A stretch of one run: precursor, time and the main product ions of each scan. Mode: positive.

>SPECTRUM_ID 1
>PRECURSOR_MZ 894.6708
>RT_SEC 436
m/e | relative abundance
---: | ---:
184.0730 | 0.270
836.6158 | 1.000
894.6682 | 0.102

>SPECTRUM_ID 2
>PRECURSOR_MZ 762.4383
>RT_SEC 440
m/e | relative abundance
---: | ---:
86.0973 | 0.023
125.0000 | 0.050
184.0736 | 1.000
184.8510 | 0.023
184.9609 | 0.059
185.0676 | 0.030
185.1670 | 0.022
492.3463 | 0.021
510.3562 | 0.039
579.5335 | 0.068
760.1614 | 0.154

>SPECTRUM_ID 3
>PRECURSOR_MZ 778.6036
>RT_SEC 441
m/e | relative abundance
---: | ---:
184.0728 | 0.024
361.2741 | 0.024
387.2889 | 0.024
637.5568 | 1.000
772.6212 | 0.147

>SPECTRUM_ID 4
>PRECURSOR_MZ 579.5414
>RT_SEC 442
m/e | relative abundance
---: | ---:
57.0721 | 0.018
123.1167 | 0.016
143.0149 | 0.112
149.0205 | 0.045
161.0246 | 0.023
167.0330 | 0.018
279.1572 | 0.015
329.2123 | 0.223
347.2258 | 0.022
391.2845 | 0.059
515.4107 | 0.639
532.4355 | 0.119
534.4561 | 0.021
579.5330 | 1.000

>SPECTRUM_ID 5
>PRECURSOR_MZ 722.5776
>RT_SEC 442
m/e | relative abundance
---: | ---:
337.2729 | 0.064
579.5336 | 0.105
580.5372 | 0.140
581.5408 | 1.000
599.5012 | 0.060
617.5136 | 0.043
634.5406 | 0.054

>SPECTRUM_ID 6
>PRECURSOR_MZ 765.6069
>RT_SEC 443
m/e | relative abundance
---: | ---:
184.0726 | 0.135
185.0754 | 0.049
186.0771 | 0.038
361.2725 | 0.057
392.2917 | 0.033
579.5314 | 0.008
580.5390 | 0.005
611.5386 | 0.025
752.5574 | 0.161
763.1586 | 0.007
765.6099 | 1.000

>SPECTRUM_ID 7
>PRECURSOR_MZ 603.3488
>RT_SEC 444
m/e | relative abundance
---: | ---:
88.1119 | 0.086
252.2662 | 0.249
264.2638 | 1.000
265.2745 | 0.363
369.3459 | 0.302
549.2520 | 0.123

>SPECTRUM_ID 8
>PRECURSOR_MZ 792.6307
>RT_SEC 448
m/e | relative abundance
---: | ---:
184.0725 | 0.147
185.0756 | 0.039
186.0768 | 0.041
187.0803 | 0.008
264.2680 | 0.031
584.5747 | 0.018
602.5844 | 0.045
641.5753 | 0.011
651.5697 | 0.015
764.6382 | 0.096
782.5671 | 0.238
782.6445 | 0.026
788.6131 | 0.007
792.6282 | 1.000

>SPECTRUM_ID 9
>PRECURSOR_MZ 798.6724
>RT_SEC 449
m/e | relative abundance
---: | ---:
184.0722 | 0.495
185.0759 | 0.064
186.0771 | 0.041
657.5688 | 0.056
782.5751 | 0.029
784.5911 | 0.024
786.6014 | 0.065
788.6185 | 0.106
789.6152 | 0.078
790.6220 | 0.060
791.6163 | 0.046
792.6284 | 1.000

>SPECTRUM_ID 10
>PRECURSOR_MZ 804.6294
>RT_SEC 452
m/e | relative abundance
---: | ---:
184.0724 | 0.116
361.2730 | 0.018
387.2878 | 0.006
414.2693 | 0.007
444.3246 | 0.014
621.4858 | 0.022
663.5704 | 0.029
745.4799 | 0.021
746.6051 | 0.013
788.6148 | 0.013
799.6689 | 0.006
802.0425 | 0.007
804.6264 | 1.000

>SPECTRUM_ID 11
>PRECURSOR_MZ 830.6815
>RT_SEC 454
m/e | relative abundance
---: | ---:
184.0722 | 0.412
185.0760 | 0.037
647.4976 | 0.101
663.5720 | 0.032
689.5839 | 0.047
745.4748 | 0.030
771.4974 | 0.130
772.6202 | 0.263
788.6069 | 0.031
804.6281 | 1.000
810.5942 | 0.028
821.6519 | 0.034
822.6531 | 0.026
827.9727 | 0.027

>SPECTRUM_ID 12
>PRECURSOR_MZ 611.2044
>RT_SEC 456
m/e | relative abundance
---: | ---:
239.0945 | 0.165
240.0955 | 0.112
285.0096 | 0.157
286.0105 | 0.125
299.0618 | 0.179
300.0623 | 0.165
313.2738 | 0.191
314.2772 | 0.155
337.2737 | 0.154
338.2773 | 0.159
339.2899 | 0.111
355.0700 | 0.664
356.0707 | 1.000
576.5058 | 0.737

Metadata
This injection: run type: pooled QC
Project: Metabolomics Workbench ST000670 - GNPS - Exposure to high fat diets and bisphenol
